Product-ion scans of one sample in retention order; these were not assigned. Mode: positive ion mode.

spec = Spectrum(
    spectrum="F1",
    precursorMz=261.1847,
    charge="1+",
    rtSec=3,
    peak_mz=np.array([87.0450,116.0539,149.0239,161.0582,163.1131,164.9319,183.8145,205.1249,261.1845]),
    intensity=np.array([2.5,2.9,16.8,2.9,2.5,4.2,3.0,10.8,100.0])
)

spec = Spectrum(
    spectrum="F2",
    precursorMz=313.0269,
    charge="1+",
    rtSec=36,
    peak_mz=np.array([89.0606,114.0677,116.0718,118.0877,119.0027,149.0596,163.0277,167.0721,173.0139,181.0389,189.0458,191.0247,207.0540,231.0570,231.0874,232.0899,233.0749,234.0782,251.0798,252.0853,308.9045,313.0259]),
    intensity=np.array([2.3,2.8,2.2,6.5,2.3,17.3,28.0,2.1,2.5,3.9,10.9,2.6,35.1,2.8,8.8,7.7,51.7,7.8,46.3,3.8,9.2,100.0])
)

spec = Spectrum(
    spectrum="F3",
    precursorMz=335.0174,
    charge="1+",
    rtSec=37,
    peak_mz=np.array([85.0297,87.0455,89.0601,104.1080,133.0877,137.0596,138.0644,140.0698,155.0354,161.0201,173.0135,177.1142,191.0242,215.0242,217.1075,239.1484,240.1548,253.0715,254.0721,257.0544,313.9827,335.0172]),
    intensity=np.array([5.1,5.1,34.5,4.1,17.9,83.9,12.1,11.4,5.1,4.5,9.2,3.5,5.6,5.7,3.4,70.7,3.4,3.3,3.5,3.5,4.3,100.0])
)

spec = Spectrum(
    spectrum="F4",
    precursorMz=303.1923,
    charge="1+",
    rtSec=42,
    peak_mz=np.array([86.0980,90.9777,102.0930,123.0444,127.0404,137.0610,139.0410,143.0722,147.0456,151.0389,182.1175,200.1280,201.1316,203.0554,253.8847,257.9784]),
    intensity=np.array([4.4,2.1,4.4,10.0,3.5,3.0,4.4,4.3,4.0,23.1,8.4,100.0,12.3,6.9,4.1,4.8])
)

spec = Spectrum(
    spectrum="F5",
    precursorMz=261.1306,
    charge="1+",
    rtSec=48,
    peak_mz=np.array([81.0709,86.0976,90.9489,99.0455,118.0873,132.1033,149.0246,171.0125,189.0237,196.0047,197.1310,199.0992,205.0188,205.9504,215.0622,215.9846,216.9953,229.0719,239.0431,239.9672,257.9740,261.1308]),
    intensity=np.array([1.6,2.1,1.0,1.8,1.5,1.8,1.0,1.4,1.9,0.9,1.7,1.7,2.0,3.0,2.0,5.2,4.8,3.0,2.2,1.8,10.5,100.0])
)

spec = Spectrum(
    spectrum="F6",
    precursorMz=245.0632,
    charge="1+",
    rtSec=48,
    peak_mz=np.array([84.9608,86.0977,95.0501,99.0450,109.0663,123.0815,124.0879,127.0762,139.0395,173.0509,182.1193,187.0596,191.0618,200.1305,201.0458,201.1259,215.0889,217.0940,219.0570,228.1259,237.0671,245.0629]),
    intensity=np.array([3.6,1.7,1.9,2.6,4.3,1.7,1.9,1.7,1.8,4.1,3.2,1.9,5.1,2.0,4.1,1.8,39.7,3.3,4.0,2.0,3.5,100.0])
)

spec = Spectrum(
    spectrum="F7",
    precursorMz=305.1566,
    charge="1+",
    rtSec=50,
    peak_mz=np.array([86.0975,87.0451,95.0504,99.0812,116.0720,123.0461,127.0401,147.0783,155.0356,175.0733,200.1053,200.1298,201.1338,202.1324,207.1044,215.0903,237.0287,239.0905,253.8835,261.0320,279.0424,305.1562]),
    intensity=np.array([2.0,1.3,1.5,1.4,2.1,1.5,2.3,1.6,2.2,1.2,3.8,2.0,5.5,1.1,1.1,1.2,1.3,2.2,2.3,4.7,1.6,100.0])
)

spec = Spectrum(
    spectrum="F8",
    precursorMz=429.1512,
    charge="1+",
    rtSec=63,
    peak_mz=np.array([140.0683,217.1044,243.1241,261.1307,262.1387,279.0647,305.1567,306.1663,323.0861,324.0925,349.1830,367.0767,367.1190,411.1461,429.1495]),
    intensity=np.array([26.8,12.2,6.8,30.3,2.3,8.5,100.0,9.0,14.1,2.0,15.8,4.0,10.3,2.1,84.4])
)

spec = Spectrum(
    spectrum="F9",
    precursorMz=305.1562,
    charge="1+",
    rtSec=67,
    peak_mz=np.array([81.0710,84.0818,84.9929,85.0297,86.0978,87.0454,90.9779,95.0499,97.0295,102.0929,103.0403,109.0298,127.0407,133.0189,151.0399,217.0765,245.0719,253.1123,259.1169,287.1158,305.1564]),
    intensity=np.array([0.6,0.7,0.7,0.8,0.9,0.7,0.8,1.0,0.7,0.9,0.7,0.7,1.6,0.8,0.8,1.5,1.6,1.0,0.9,1.3,100.0])
)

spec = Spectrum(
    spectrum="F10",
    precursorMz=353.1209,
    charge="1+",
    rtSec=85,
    peak_mz=np.array([127.0403,128.9552,140.0685,143.1188,185.0447,219.0617,249.1571,250.1626,275.1077,294.2143,295.2219,353.1204]),
    intensity=np.array([2.0,1.7,2.3,3.6,2.3,1.9,18.6,2.6,2.1,13.0,2.4,100.0])
)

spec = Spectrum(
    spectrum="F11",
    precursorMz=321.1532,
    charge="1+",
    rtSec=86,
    peak_mz=np.array([86.0613,87.0454,89.0611,220.1338,265.1881,277.0957,280.1750,303.1090,303.1411,304.1443,321.1527]),
    intensity=np.array([4.5,4.9,4.6,6.0,7.7,7.6,6.5,3.9,100.0,18.3,65.2])
)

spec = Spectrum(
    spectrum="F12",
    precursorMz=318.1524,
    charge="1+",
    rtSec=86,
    peak_mz=np.array([84.0818,85.0292,86.0976,87.0450,89.0609,99.0447,116.0718,121.0666,132.1038,159.0775,160.1346,196.1349,200.1047,209.1161,214.1436,215.1479,259.0902,259.1147,260.1218,300.1447,300.1955,318.1518]),
    intensity=np.array([1.0,1.0,2.6,1.3,0.8,0.8,1.0,0.8,0.9,2.2,1.1,1.2,1.1,0.9,18.9,5.8,2.2,34.7,3.1,1.1,1.3,100.0])
)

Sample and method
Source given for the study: drinking fountain
Instrument: Q Exactive
Preparation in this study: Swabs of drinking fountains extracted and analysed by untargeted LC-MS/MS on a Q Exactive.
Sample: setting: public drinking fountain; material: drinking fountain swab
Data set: Wide MS Course Human Habitat Group 5
MassIVE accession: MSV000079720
